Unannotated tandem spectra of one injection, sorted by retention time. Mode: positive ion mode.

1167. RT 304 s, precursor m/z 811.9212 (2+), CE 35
mz                  Relative intensity
=======================================
666.089             0.076
666.783             0.107
680.589             0.748
681.453             0.110
722.714             0.062
723.345             0.124
728.498             0.077
736.641             0.380
737.440             1.000
789.040             0.251
793.963             0.081
794.665             0.103
802.577             0.043
1065.488            0.038
1066.697            0.062
1067.600            0.049
1164.510            0.042
1165.508            0.127
1166.519            0.164
1167.589            0.064
1222.546            0.061
1223.528            0.101

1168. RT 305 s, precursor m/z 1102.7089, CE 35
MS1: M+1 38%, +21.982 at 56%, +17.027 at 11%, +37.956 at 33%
mz                  Relative intensity
=======================================
339.239             0.062
485.256             0.146
486.230             0.190
487.140             0.053
505.364             0.044
607.180             0.105
608.307             0.130
647.230             0.214
648.285             0.281
665.273             0.692
666.323             1.000
746.406             0.060
835.442             0.047
860.382             0.051
892.376             0.135
893.215             0.081
971.457             0.101
989.431             0.050
1043.740            0.042
1044.416            0.198
1074.453            0.039
1084.520            0.393

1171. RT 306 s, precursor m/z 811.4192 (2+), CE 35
mz                  Relative intensity
=======================================
308.289             0.029
666.223             0.123
680.270             0.409
680.892             0.107
681.596             0.028
722.912             0.134
727.642             0.038
728.490             0.039
736.926             1.000
737.925             0.065
788.581             0.183
793.666             0.106
802.129             0.051
995.428             0.034
1065.390            0.028
1066.418            0.071
1164.562            0.070
1165.542            0.162
1166.552            0.065
1221.563            0.036
1222.566            0.059
1223.527            0.026

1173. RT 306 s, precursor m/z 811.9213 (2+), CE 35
mz                  Relative intensity
=======================================
666.097             0.064
666.998             0.119
680.157             0.200
680.933             0.445
723.216             0.128
723.970             0.031
728.522             0.080
736.661             0.334
737.450             1.000
789.005             0.219
794.182             0.134
802.628             0.052
996.534             0.025
1065.470            0.036
1066.493            0.045
1067.490            0.057
1164.505            0.045
1165.506            0.093
1166.543            0.155
1167.552            0.027
1222.525            0.036
1223.537            0.062

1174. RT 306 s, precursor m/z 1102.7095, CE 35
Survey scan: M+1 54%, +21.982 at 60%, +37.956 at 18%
mz                  Relative intensity
=======================================
339.230             0.042
485.352             0.165
486.280             0.153
487.379             0.090
514.388             0.030
599.290             0.082
607.307             0.070
608.290             0.072
633.428             0.033
647.416             0.170
648.374             0.304
665.267             0.703
666.237             1.000
746.281             0.065
874.395             0.059
892.295             0.132
893.341             0.052
971.257             0.081
989.534             0.100
1044.484            0.210
1074.620            0.035
1084.525            0.425

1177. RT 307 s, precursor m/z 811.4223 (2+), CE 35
mz                  Relative intensity
=======================================
308.200             0.039
665.701             0.036
666.426             0.168
680.219             0.537
680.970             0.157
722.721             0.110
723.435             0.031
728.027             0.043
736.775             1.000
737.492             0.349
788.425             0.227
793.728             0.114
1065.487            0.046
1066.430            0.097
1067.511            0.028
1164.639            0.115
1165.569            0.213
1166.541            0.085
1221.746            0.042
1222.555            0.091
1223.461            0.042
1359.371            0.030

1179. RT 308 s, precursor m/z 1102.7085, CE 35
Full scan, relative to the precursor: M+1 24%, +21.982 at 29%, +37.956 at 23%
mz                  Relative intensity
=======================================
339.102             0.047
485.294             0.225
486.381             0.148
487.384             0.058
607.446             0.057
608.319             0.045
633.267             0.041
647.305             0.232
648.369             0.307
665.265             0.847
666.275             1.000
745.255             0.054
746.333             0.059
892.381             0.173
893.405             0.074
971.577             0.074
989.404             0.084
1043.367            0.070
1044.482            0.313
1074.509            0.092
1084.168            0.196
1084.786            0.287

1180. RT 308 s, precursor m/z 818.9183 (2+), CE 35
mz                  Relative intensity
=======================================
472.222             0.146
666.027             0.274
679.807             0.486
680.429             0.475
688.032             0.146
727.807             0.160
736.302             0.794
737.020             0.530
744.488             0.261
777.838             0.577
778.534             0.390
786.379             1.000
787.057             0.904
800.809             0.143
801.535             0.195
994.440             0.137
1065.436            0.259
1066.420            0.147
1164.517            0.604
1165.517            0.337
1221.515            0.192
1358.551            0.131

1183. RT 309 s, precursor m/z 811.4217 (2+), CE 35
mz                  Relative intensity
=======================================
666.217             0.141
680.196             0.574
680.962             0.173
722.774             0.150
723.442             0.051
728.213             0.070
736.769             1.000
737.503             0.379
780.295             0.029
788.473             0.216
793.720             0.114
802.201             0.044
995.549             0.030
1065.401            0.039
1066.423            0.079
1067.496            0.039
1164.632            0.110
1165.533            0.167
1166.502            0.064
1221.438            0.036
1222.516            0.088
1223.579            0.030

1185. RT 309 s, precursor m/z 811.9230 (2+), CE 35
mz                  Relative intensity
=======================================
665.978             0.028
666.964             0.077
680.267             0.181
680.944             0.306
681.954             0.039
722.637             0.030
723.552             0.073
728.368             0.031
729.035             0.034
737.303             1.000
738.531             0.043
788.937             0.179
794.091             0.094
795.076             0.029
802.503             0.050
1066.428            0.040
1067.397            0.028
1164.529            0.048
1165.512            0.071
1166.477            0.117
1222.603            0.028
1223.544            0.034

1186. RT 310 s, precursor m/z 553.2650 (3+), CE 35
mz                  Relative intensity
=======================================
425.884             0.203
451.381             0.125
457.086             0.137
468.279             0.111
481.558             0.146
527.601             0.143
529.550             0.130
533.435             0.167
534.143             0.131
541.759             0.352
575.288             0.151
575.986             0.149
621.993             0.225
632.032             0.443
676.513             0.329
677.546             0.112
681.831             0.207
690.537             1.000
691.376             0.192
701.599             0.253
732.962             0.262
747.042             0.213

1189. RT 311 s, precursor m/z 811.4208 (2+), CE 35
mz                  Relative intensity
=======================================
308.273             0.022
666.275             0.108
679.969             0.164
680.577             0.367
723.015             0.143
727.734             0.029
728.541             0.043
736.922             1.000
737.973             0.037
788.325             0.187
789.000             0.053
793.532             0.103
994.490             0.023
995.434             0.032
1065.467            0.038
1066.495            0.062
1164.560            0.093
1165.554            0.155
1166.529            0.046
1221.430            0.039
1222.512            0.065
1223.578            0.022

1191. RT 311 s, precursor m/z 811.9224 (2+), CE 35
mz                  Relative intensity
=======================================
666.286             0.073
667.094             0.109
680.320             0.304
681.089             0.419
723.373             0.193
728.239             0.036
736.639             0.342
737.365             1.000
738.022             0.212
788.881             0.234
789.491             0.057
794.072             0.168
802.396             0.040
803.084             0.048
1066.496            0.061
1067.516            0.060
1164.591            0.068
1165.580            0.135
1166.519            0.161
1167.629            0.044
1222.621            0.054
1223.596            0.079

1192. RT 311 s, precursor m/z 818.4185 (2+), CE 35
mz                  Relative intensity
=======================================
472.229             0.127
571.417             0.127
666.096             0.209
679.851             0.371
680.560             0.397
687.913             0.109
722.551             0.255
736.321             0.708
737.072             0.515
744.535             0.274
777.875             0.488
778.644             0.415
786.338             0.737
787.094             1.000
801.151             0.262
994.299             0.110
1065.522            0.219
1066.454            0.142
1164.555            0.534
1165.507            0.335
1221.470            0.158
1222.554            0.114

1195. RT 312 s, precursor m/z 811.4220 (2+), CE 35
mz                  Relative intensity
=======================================
308.304             0.033
666.163             0.123
680.267             0.425
681.013             0.178
722.745             0.110
723.360             0.055
727.772             0.032
728.481             0.051
736.824             1.000
737.532             0.251
788.295             0.145
789.034             0.078
793.755             0.087
802.026             0.031
995.442             0.037
1066.508            0.086
1164.640            0.094
1165.530            0.149
1166.626            0.049
1221.542            0.031
1222.568            0.086
1223.634            0.035

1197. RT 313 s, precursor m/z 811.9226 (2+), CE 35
mz                  Relative intensity
=======================================
666.113             0.068
666.942             0.110
680.248             0.198
680.983             0.339
722.863             0.065
723.581             0.080
728.261             0.031
729.017             0.027
737.148             1.000
737.899             0.177
789.005             0.213
793.809             0.052
794.471             0.068
995.483             0.027
1065.472            0.029
1066.486            0.044
1067.481            0.043
1164.487            0.038
1165.528            0.096
1166.548            0.127
1222.555            0.039
1223.539            0.044

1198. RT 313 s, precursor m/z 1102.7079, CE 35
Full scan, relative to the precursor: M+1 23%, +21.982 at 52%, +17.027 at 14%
mz                  Relative intensity
=======================================
339.233             0.090
391.415             0.050
485.253             0.155
486.339             0.204
487.238             0.076
514.322             0.059
598.433             0.048
607.334             0.059
608.381             0.103
633.309             0.044
647.377             0.308
648.361             0.241
665.314             0.840
666.288             1.000
746.189             0.072
891.989             0.107
892.874             0.074
893.544             0.081
989.453             0.079
1043.774            0.078
1044.462            0.179
1084.490            0.418

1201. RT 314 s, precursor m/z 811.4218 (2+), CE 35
mz                  Relative intensity
=======================================
666.469             0.100
680.248             0.408
680.992             0.147
722.842             0.136
723.587             0.027
728.049             0.048
736.905             1.000
737.992             0.031
788.359             0.203
789.076             0.067
793.726             0.084
802.156             0.035
994.449             0.026
995.541             0.033
1065.542            0.055
1066.463            0.053
1164.476            0.072
1165.526            0.167
1166.574            0.035
1221.526            0.030
1222.555            0.062
1223.450            0.027

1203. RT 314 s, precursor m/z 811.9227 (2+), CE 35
mz                  Relative intensity
=======================================
666.019             0.064
666.847             0.148
679.944             0.141
680.708             0.586
681.424             0.150
723.410             0.107
724.161             0.050
728.520             0.064
736.848             0.652
737.554             1.000
788.941             0.290
794.217             0.185
802.629             0.063
995.453             0.042
1066.600            0.057
1067.661            0.066
1164.550            0.074
1165.542            0.157
1166.517            0.207
1167.533            0.037
1222.502            0.052
1223.565            0.076

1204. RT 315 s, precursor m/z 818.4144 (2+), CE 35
mz                  Relative intensity
=======================================
472.286             0.081
666.024             0.154
680.161             0.480
681.048             0.076
722.379             0.097
723.088             0.073
736.588             0.717
744.240             0.076
745.073             0.072
778.018             0.470
786.615             1.000
787.448             0.124
801.103             0.194
801.917             0.069
808.339             0.069
994.453             0.099
1065.478            0.160
1164.496            0.396
1165.509            0.204
1221.481            0.123
1222.573            0.064
1358.614            0.078

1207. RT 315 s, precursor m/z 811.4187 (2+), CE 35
mz                  Relative intensity
=======================================
666.169             0.118
667.144             0.033
680.227             0.427
680.995             0.156
722.792             0.098
723.439             0.048
727.764             0.038
736.924             1.000
737.899             0.053
788.344             0.133
788.987             0.093
793.739             0.095
794.427             0.032
994.477             0.029
1065.534            0.036
1066.545            0.069
1164.551            0.063
1165.556            0.141
1166.403            0.052
1221.628            0.027
1222.526            0.096
1223.512            0.025

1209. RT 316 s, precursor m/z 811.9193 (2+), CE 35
mz                  Relative intensity
=======================================
666.181             0.072
666.847             0.127
680.115             0.201
680.975             0.534
722.818             0.074
723.634             0.118
728.568             0.078
736.864             0.583
737.555             1.000
738.401             0.035
789.035             0.275
794.176             0.128
802.481             0.040
1065.385            0.037
1066.520            0.059
1067.458            0.091
1164.495            0.046
1165.487            0.108
1166.480            0.198
1167.528            0.036
1222.594            0.034
1223.625            0.071

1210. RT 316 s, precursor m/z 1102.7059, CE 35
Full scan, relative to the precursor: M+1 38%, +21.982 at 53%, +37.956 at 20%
mz                  Relative intensity
=======================================
339.200             0.075
391.276             0.047
485.379             0.245
486.297             0.280
514.222             0.042
607.306             0.122
608.391             0.101
647.321             0.335
648.261             0.313
665.250             0.872
666.361             1.000
746.779             0.043
891.345             0.045
892.359             0.127
893.428             0.078
971.536             0.059
989.525             0.045
1043.755            0.062
1044.519            0.223
1074.677            0.052
1083.996            0.255
1084.674            0.285

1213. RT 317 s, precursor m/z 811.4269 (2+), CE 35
mz                  Relative intensity
=======================================
666.265             0.090
666.924             0.037
680.240             0.377
680.950             0.122
722.798             0.094
723.545             0.032
728.022             0.052
736.975             1.000
788.266             0.150
789.019             0.064
793.636             0.091
801.907             0.023
994.439             0.024
995.438             0.026
1065.654            0.037
1066.520            0.048
1164.577            0.078
1165.533            0.170
1166.541            0.038
1221.494            0.027
1222.552            0.071
1223.553            0.030

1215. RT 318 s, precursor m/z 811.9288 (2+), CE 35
mz                  Relative intensity
=======================================
665.816             0.041
666.770             0.108
680.340             0.324
681.044             0.368
722.812             0.041
723.541             0.122
728.919             0.056
736.794             0.413
737.485             1.000
789.001             0.286
793.743             0.048
794.536             0.065
802.634             0.046
995.431             0.043
1066.449            0.053
1067.385            0.054
1164.616            0.079
1165.619            0.139
1166.529            0.126
1167.574            0.043
1222.581            0.048
1223.643            0.087

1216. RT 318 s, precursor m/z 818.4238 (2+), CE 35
mz                  Relative intensity
=======================================
442.054             0.057
472.323             0.085
571.273             0.053
665.983             0.160
680.039             0.543
687.801             0.052
722.577             0.117
736.512             0.718
744.186             0.112
777.974             0.501
786.586             1.000
800.739             0.072
801.527             0.112
808.383             0.058
994.433             0.100
1065.452            0.132
1066.564            0.065
1164.454            0.396
1165.529            0.168
1221.471            0.158
1222.533            0.075
1358.550            0.087

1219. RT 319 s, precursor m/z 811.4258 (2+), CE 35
mz                  Relative intensity
=======================================
666.188             0.131
667.006             0.044
671.657             0.030
680.165             0.396
680.936             0.198
722.732             0.092
723.446             0.059
728.019             0.078
736.828             1.000
737.533             0.245
788.273             0.130
789.065             0.135
793.679             0.113
801.878             0.029
995.411             0.039
1065.415            0.054
1066.451            0.090
1164.557            0.061
1165.506            0.188
1166.511            0.073
1222.426            0.086
1223.579            0.035

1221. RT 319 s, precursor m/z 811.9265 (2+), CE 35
mz                  Relative intensity
=======================================
665.883             0.045
666.740             0.117
680.173             0.225
680.975             0.495
722.801             0.050
723.540             0.128
728.318             0.055
736.661             0.357
737.427             1.000
789.008             0.277
794.209             0.150
802.720             0.032
996.621             0.029
1065.520            0.027
1066.517            0.048
1067.453            0.044
1164.498            0.054
1165.474            0.104
1166.461            0.161
1167.488            0.031
1222.521            0.042
1223.500            0.066

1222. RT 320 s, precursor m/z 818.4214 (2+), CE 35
mz                  Relative intensity
=======================================
441.947             0.045
472.360             0.068
571.350             0.052
665.999             0.145
680.022             0.473
687.894             0.067
722.451             0.089
736.447             0.676
744.399             0.120
777.840             0.345
778.491             0.104
786.590             1.000
800.849             0.136
801.579             0.092
994.401             0.088
1065.379            0.194
1066.507            0.052
1164.492            0.346
1165.556            0.167
1221.461            0.137
1222.597            0.062
1358.585            0.067

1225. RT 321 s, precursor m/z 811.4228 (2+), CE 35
mz                  Relative intensity
=======================================
666.212             0.105
679.844             0.079
680.486             0.415
681.504             0.033
723.011             0.120
727.886             0.035
736.946             1.000
788.446             0.194
793.560             0.089
794.542             0.022
802.108             0.036
994.355             0.020
995.506             0.040
1065.492            0.031
1066.547            0.061
1067.533            0.020
1164.535            0.081
1165.584            0.143
1166.633            0.055
1221.661            0.041
1222.573            0.081
1223.624            0.024

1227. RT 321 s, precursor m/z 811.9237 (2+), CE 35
mz                  Relative intensity
=======================================
666.250             0.052
666.936             0.115
680.209             0.206
680.924             0.478
722.817             0.032
723.627             0.138
728.498             0.093
736.793             0.427
737.502             1.000
788.752             0.215
789.423             0.073
794.037             0.122
995.516             0.044
1065.371            0.043
1066.414            0.058
1067.580            0.071
1164.370            0.036
1165.457            0.164
1166.479            0.163
1167.423            0.040
1222.545            0.041
1223.554            0.069

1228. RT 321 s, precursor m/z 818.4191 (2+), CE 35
mz                  Relative intensity
=======================================
472.311             0.050
571.257             0.069
666.004             0.188
680.049             0.534
687.871             0.065
722.591             0.118
736.352             0.405
737.005             0.224
744.578             0.206
777.836             0.329
778.484             0.134
786.575             1.000
800.845             0.091
801.589             0.152
808.411             0.058
994.367             0.097
1065.391            0.209
1164.468            0.420
1165.514            0.185
1221.562            0.116
1222.697            0.073
1358.630            0.053

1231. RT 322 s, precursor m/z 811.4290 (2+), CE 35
mz                  Relative intensity
=======================================
665.763             0.027
666.485             0.121
671.683             0.024
680.278             0.429
680.881             0.111
681.498             0.045
723.015             0.127
728.153             0.057
736.938             1.000
737.913             0.054
788.460             0.169
793.578             0.081
794.455             0.032
802.102             0.037
995.370             0.043
1065.509            0.048
1066.458            0.076
1164.516            0.091
1165.535            0.159
1166.514            0.069
1221.639            0.031
1222.568            0.081

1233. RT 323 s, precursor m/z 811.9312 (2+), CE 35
mz                  Relative intensity
=======================================
666.616             0.178
667.446             0.036
680.201             0.280
680.843             0.402
681.518             0.092
722.801             0.062
723.497             0.163
728.629             0.058
736.780             0.524
737.504             1.000
738.504             0.046
788.970             0.273
794.123             0.121
1065.364            0.047
1066.482            0.047
1067.505            0.062
1164.626            0.076
1165.538            0.149
1166.515            0.182
1167.619            0.042
1222.567            0.058
1223.501            0.060

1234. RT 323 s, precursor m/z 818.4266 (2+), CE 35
mz                  Relative intensity
=======================================
442.011             0.096
472.274             0.099
665.938             0.178
679.777             0.255
680.420             0.270
687.825             0.058
722.309             0.126
727.748             0.065
736.544             0.603
744.333             0.084
777.791             0.421
778.435             0.185
786.592             1.000
801.074             0.199
994.379             0.114
1065.474            0.179
1066.601            0.062
1164.529            0.422
1165.632            0.172
1221.501            0.140
1222.561            0.065
1358.683            0.082

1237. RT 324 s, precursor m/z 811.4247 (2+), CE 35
mz                  Relative intensity
=======================================
666.168             0.110
666.961             0.030
680.256             0.422
680.997             0.125
722.795             0.104
723.431             0.031
728.250             0.051
736.926             1.000
737.926             0.042
788.539             0.192
793.672             0.075
794.460             0.023
802.055             0.027
995.485             0.037
1065.555            0.038
1066.502            0.068
1067.547            0.025
1164.498            0.077
1165.522            0.138
1166.529            0.046
1221.558            0.021
1222.456            0.072

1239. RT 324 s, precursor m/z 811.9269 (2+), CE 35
mz                  Relative intensity
=======================================
666.270             0.037
666.979             0.145
680.202             0.268
680.905             0.568
722.808             0.091
723.653             0.156
728.674             0.046
736.919             0.590
737.558             1.000
738.401             0.045
788.930             0.322
794.269             0.155
802.421             0.052
1065.465            0.038
1066.416            0.069
1067.515            0.084
1164.430            0.054
1165.542            0.131
1166.492            0.190
1167.668            0.040
1222.641            0.050
1223.595            0.098

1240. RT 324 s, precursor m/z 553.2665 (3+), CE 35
mz                  Relative intensity
=======================================
425.874             0.168
456.975             0.185
460.768             0.187
481.340             0.139
531.869             0.158
532.803             0.129
533.503             0.200
538.285             0.139
542.037             0.437
575.527             0.417
583.369             0.130
621.990             0.259
631.773             0.554
632.383             0.272
676.234             0.260
676.956             0.261
681.707             0.148
690.559             1.000
691.470             0.144
701.560             0.245
732.918             0.208
746.985             0.133

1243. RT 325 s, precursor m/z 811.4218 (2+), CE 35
mz                  Relative intensity
=======================================
666.248             0.118
666.968             0.046
680.252             0.585
680.972             0.164
722.832             0.180
723.488             0.052
736.751             1.000
737.466             0.365
788.319             0.166
789.129             0.094
793.142             0.044
793.953             0.082
802.144             0.051
994.382             0.038
995.443             0.038
1065.469            0.055
1066.534            0.077
1164.470            0.104
1165.536            0.176
1166.567            0.066
1222.530            0.082
1223.473            0.039

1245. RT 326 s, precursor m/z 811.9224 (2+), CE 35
mz                  Relative intensity
=======================================
666.492             0.107
680.186             0.177
680.940             0.342
722.745             0.041
723.508             0.106
728.243             0.038
729.026             0.022
737.203             1.000
737.996             0.122
788.809             0.157
789.454             0.043
794.114             0.093
802.783             0.030
996.402             0.025
1066.474            0.050
1067.483            0.039
1164.500            0.039
1165.539            0.087
1166.530            0.125
1167.655            0.028
1222.491            0.038
1223.547            0.051

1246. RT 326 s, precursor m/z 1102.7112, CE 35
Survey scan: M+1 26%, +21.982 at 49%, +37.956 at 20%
mz                  Relative intensity
=======================================
339.230             0.087
485.321             0.187
486.289             0.248
487.171             0.085
504.148             0.060
536.340             0.049
599.461             0.041
607.449             0.074
608.419             0.062
647.306             0.298
648.335             0.242
665.307             0.788
666.376             1.000
745.263             0.041
779.343             0.041
892.386             0.102
893.232             0.074
971.494             0.080
989.576             0.055
1044.444            0.232
1083.751            0.068
1084.502            0.464

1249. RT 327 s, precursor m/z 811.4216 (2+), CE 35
mz                  Relative intensity
=======================================
666.334             0.143
680.240             0.353
681.008             0.115
722.784             0.087
723.489             0.042
727.958             0.034
728.612             0.031
736.925             1.000
737.974             0.027
788.317             0.144
788.954             0.055
793.688             0.087
801.964             0.041
995.379             0.039
1065.426            0.040
1066.548            0.076
1164.665            0.068
1165.542            0.124
1166.563            0.056
1221.559            0.032
1222.578            0.056
1223.598            0.023

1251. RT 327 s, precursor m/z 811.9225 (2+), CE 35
mz                  Relative intensity
=======================================
666.684             0.181
667.401             0.044
680.184             0.252
680.923             0.478
722.819             0.097
723.630             0.132
728.208             0.054
728.922             0.045
736.908             0.573
737.524             1.000
738.409             0.071
788.957             0.264
794.153             0.105
802.743             0.047
996.588             0.050
1066.615            0.093
1067.484            0.078
1164.496            0.039
1165.652            0.140
1166.540            0.154
1222.540            0.041
1223.504            0.097

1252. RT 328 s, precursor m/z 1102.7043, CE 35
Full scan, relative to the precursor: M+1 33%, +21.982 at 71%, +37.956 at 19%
mz                  Relative intensity
=======================================
339.054             0.060
485.324             0.186
486.268             0.243
487.303             0.077
514.281             0.045
607.325             0.123
608.404             0.097
647.257             0.272
648.344             0.354
665.315             1.000
666.403             0.916
746.307             0.054
860.658             0.043
876.444             0.047
891.607             0.053
892.429             0.139
893.380             0.116
971.455             0.087
1043.595            0.065
1044.404            0.219
1083.880            0.131
1084.689            0.387

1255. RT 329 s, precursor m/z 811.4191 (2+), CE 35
mz                  Relative intensity
=======================================
308.292             0.027
665.777             0.032
666.523             0.123
679.800             0.088
680.498             0.404
722.774             0.092
723.423             0.034
728.404             0.025
736.920             1.000
737.934             0.030
787.921             0.023
788.535             0.195
793.566             0.095
794.522             0.025
995.400             0.049
1065.606            0.039
1066.473            0.049
1164.529            0.075
1165.546            0.172
1166.473            0.051
1221.673            0.039
1222.563            0.062

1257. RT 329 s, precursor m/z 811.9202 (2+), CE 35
mz                  Relative intensity
=======================================
666.726             0.113
680.247             0.262
680.988             0.467
722.807             0.053
723.553             0.109
728.402             0.061
736.785             0.447
737.497             1.000
738.402             0.038
788.862             0.230
789.507             0.066
794.140             0.141
995.432             0.037
1065.476            0.041
1066.561            0.061
1067.618            0.053
1164.548            0.060
1165.538            0.133
1166.462            0.132
1167.463            0.042
1222.570            0.054
1223.524            0.075

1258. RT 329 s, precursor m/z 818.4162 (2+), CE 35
mz                  Relative intensity
=======================================
472.241             0.072
666.007             0.157
679.786             0.365
680.394             0.242
687.923             0.078
722.623             0.121
736.509             0.575
744.245             0.079
777.754             0.369
778.463             0.146
786.611             1.000
800.779             0.113
801.429             0.098
808.316             0.058
994.448             0.081
1065.479            0.143
1066.455            0.059
1164.492            0.441
1165.631            0.189
1221.471            0.174
1222.558            0.075
1358.563            0.070

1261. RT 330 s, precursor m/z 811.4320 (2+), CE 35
mz                  Relative intensity
=======================================
666.214             0.128
666.974             0.032
680.409             0.605
681.397             0.034
722.784             0.117
723.489             0.047
727.830             0.035
728.519             0.046
736.744             1.000
737.494             0.320
788.306             0.137
788.913             0.090
793.670             0.080
802.282             0.030
1065.509            0.040
1066.485            0.078
1164.560            0.116
1165.510            0.202
1166.483            0.057
1221.545            0.030
1222.488            0.063
1223.525            0.029

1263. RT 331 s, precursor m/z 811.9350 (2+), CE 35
mz                  Relative intensity
=======================================
666.134             0.056
667.088             0.125
680.243             0.201
680.951             0.506
723.195             0.104
723.912             0.035
728.097             0.032
728.877             0.048
736.710             0.256
737.479             1.000
789.037             0.188
794.148             0.117
802.742             0.036
996.416             0.037
1066.481            0.048
1067.551            0.061
1164.538            0.049
1165.592            0.122
1166.568            0.138
1167.545            0.040
1222.661            0.052
1223.688            0.073

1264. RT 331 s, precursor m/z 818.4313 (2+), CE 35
mz                  Relative intensity
=======================================
442.005             0.053
472.180             0.061
571.311             0.060
665.824             0.112
666.522             0.058
680.018             0.561
687.858             0.079
722.509             0.132
727.577             0.052
736.514             0.745
744.149             0.106
777.785             0.354
778.560             0.174
786.602             1.000
801.109             0.142
994.402             0.106
1065.529            0.173
1164.568            0.440
1165.552            0.165
1221.500            0.165
1222.634            0.062
1358.689            0.067

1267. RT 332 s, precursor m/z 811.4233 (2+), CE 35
mz                  Relative intensity
=======================================
666.278             0.135
667.107             0.027
680.250             0.521
681.066             0.169
723.004             0.172
728.558             0.042
736.775             1.000
737.466             0.361
788.493             0.267
793.329             0.053
794.110             0.087
801.845             0.036
994.440             0.028
995.405             0.038
1065.422            0.041
1066.484            0.089
1164.785            0.122
1165.609            0.207
1166.617            0.046
1221.538            0.046
1222.523            0.090
1223.655            0.029

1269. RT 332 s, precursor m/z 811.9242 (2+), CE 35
mz                  Relative intensity
=======================================
666.619             0.164
680.181             0.227
680.845             0.455
681.532             0.130
722.641             0.044
723.541             0.151
728.240             0.051
729.165             0.062
736.649             0.375
737.343             1.000
738.056             0.363
789.059             0.324
793.750             0.073
794.487             0.099
995.529             0.043
1066.434            0.065
1067.508            0.086
1164.411            0.069
1165.506            0.166
1166.536            0.175
1222.470            0.062
1223.539            0.090

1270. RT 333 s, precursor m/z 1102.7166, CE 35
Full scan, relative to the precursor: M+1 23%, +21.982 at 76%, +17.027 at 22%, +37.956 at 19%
mz                  Relative intensity
=======================================
339.121             0.038
485.194             0.120
486.236             0.149
487.349             0.034
504.378             0.047
505.358             0.045
607.239             0.074
608.325             0.063
647.337             0.216
648.314             0.246
665.310             0.625
666.240             1.000
860.480             0.042
892.342             0.096
893.335             0.088
971.587             0.037
989.477             0.043
1043.373            0.039
1044.488            0.204
1074.530            0.055
1083.589            0.065
1084.656            0.382

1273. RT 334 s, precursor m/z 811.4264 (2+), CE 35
mz                  Relative intensity
=======================================
666.199             0.171
667.026             0.060
671.945             0.055
680.262             0.550
680.981             0.302
722.726             0.125
727.967             0.090
736.765             1.000
737.514             0.360
788.509             0.305
789.503             0.056
793.667             0.150
802.104             0.051
995.383             0.030
1065.541            0.040
1066.566            0.061
1067.469            0.034
1164.667            0.142
1165.537            0.184
1166.477            0.073
1222.607            0.071
1223.623            0.047

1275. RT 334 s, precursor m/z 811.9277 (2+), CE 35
mz                  Relative intensity
=======================================
666.624             0.157
679.755             0.046
680.643             0.428
681.465             0.104
722.777             0.039
723.539             0.150
728.590             0.062
736.657             0.282
737.456             1.000
738.441             0.037
788.787             0.207
789.520             0.064
794.187             0.065
802.692             0.049
1066.487            0.049
1067.537            0.053
1164.654            0.041
1165.478            0.095
1166.517            0.152
1167.589            0.040
1222.519            0.058
1223.569            0.068

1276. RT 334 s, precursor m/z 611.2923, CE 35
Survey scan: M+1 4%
mz                  Relative intensity
=======================================
195.105             0.100
196.147             0.090
197.207             0.062
236.226             0.061
237.242             0.050
366.179             0.072
367.188             0.109
369.175             0.056
370.207             0.080
397.270             0.349
398.329             0.718
399.355             0.892
436.100             0.053
437.190             0.090
438.303             0.139
448.252             0.190
449.229             0.610
450.188             1.000
578.540             0.070
579.337             0.385
593.194             0.045
594.195             0.071

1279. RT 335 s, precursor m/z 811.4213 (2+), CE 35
mz                  Relative intensity
=======================================
439.032             0.027
666.202             0.114
667.035             0.049
680.230             0.459
680.977             0.123
722.967             0.168
728.137             0.061
736.824             1.000
737.566             0.253
788.470             0.213
793.612             0.061
794.437             0.021
802.114             0.060
994.495             0.023
995.438             0.035
1065.540            0.052
1066.566            0.074
1164.468            0.078
1165.519            0.197
1166.505            0.057
1221.442            0.027
1222.535            0.086

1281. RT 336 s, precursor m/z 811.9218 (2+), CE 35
mz                  Relative intensity
=======================================
666.648             0.062
667.416             0.055
680.422             0.313
681.029             0.379
682.028             0.032
723.392             0.142
728.606             0.055
736.701             0.361
737.513             1.000
738.492             0.067
780.812             0.043
788.955             0.287
794.061             0.090
802.627             0.084
996.542             0.030
1065.564            0.036
1066.563            0.046
1067.546            0.056
1165.582            0.119
1166.622            0.145
1222.653            0.038
1223.545            0.053

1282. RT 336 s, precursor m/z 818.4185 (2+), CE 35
mz                  Relative intensity
=======================================
472.167             0.090
665.996             0.177
680.027             0.479
687.700             0.053
722.668             0.109
736.532             0.653
744.228             0.115
744.901             0.059
777.842             0.338
778.488             0.139
786.613             1.000
801.111             0.147
808.418             0.069
994.491             0.090
1065.462            0.181
1066.590            0.059
1164.535            0.485
1165.551            0.161
1221.516            0.141
1222.564            0.088
1358.588            0.060
1359.651            0.057

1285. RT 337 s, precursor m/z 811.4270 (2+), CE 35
mz                  Relative intensity
=======================================
666.250             0.153
667.044             0.034
680.204             0.481
681.073             0.155
722.789             0.126
723.527             0.040
728.101             0.075
736.729             1.000
737.481             0.273
788.280             0.162
789.028             0.078
793.240             0.044
793.898             0.063
995.523             0.035
1065.534            0.059
1066.523            0.083
1164.662            0.107
1165.539            0.172
1166.537            0.060
1221.547            0.043
1222.545            0.077
1223.517            0.035

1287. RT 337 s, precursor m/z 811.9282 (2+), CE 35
mz                  Relative intensity
=======================================
666.204             0.076
666.992             0.084
680.198             0.214
680.934             0.458
722.728             0.051
723.533             0.110
728.611             0.050
736.733             0.330
737.508             1.000
788.935             0.248
793.797             0.044
794.693             0.082
802.721             0.048
996.402             0.031
1066.356            0.046
1067.480            0.049
1164.517            0.054
1165.531            0.099
1166.526            0.154
1167.531            0.034
1222.687            0.043
1223.550            0.067

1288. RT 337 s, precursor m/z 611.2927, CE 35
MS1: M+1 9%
mz                  Relative intensity
=======================================
195.068             0.120
196.089             0.105
236.158             0.058
237.180             0.056
365.266             0.059
366.177             0.078
367.188             0.120
369.267             0.077
370.271             0.101
397.243             0.347
398.245             0.666
399.305             0.890
436.245             0.059
437.178             0.072
438.231             0.134
448.239             0.171
449.211             0.638
450.293             1.000
578.656             0.058
579.398             0.421
593.323             0.051
594.318             0.065

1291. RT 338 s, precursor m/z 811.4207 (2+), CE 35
mz                  Relative intensity
=======================================
666.201             0.116
666.923             0.034
680.238             0.449
681.093             0.181
722.802             0.126
723.488             0.052
728.003             0.058
736.778             1.000
737.430             0.358
738.114             0.048
788.321             0.197
789.042             0.101
793.592             0.088
801.980             0.044
1065.599            0.054
1066.549            0.080
1164.553            0.086
1165.557            0.184
1166.595            0.067
1221.489            0.035
1222.554            0.074
1223.587            0.034

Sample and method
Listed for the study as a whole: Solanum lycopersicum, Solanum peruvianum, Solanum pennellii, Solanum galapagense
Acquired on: LTQ-FT (Thermo Fisher Scientific)
Sample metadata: organism: Solanum peruvianum; cultivar: LA3858; tissue: fruit
Project: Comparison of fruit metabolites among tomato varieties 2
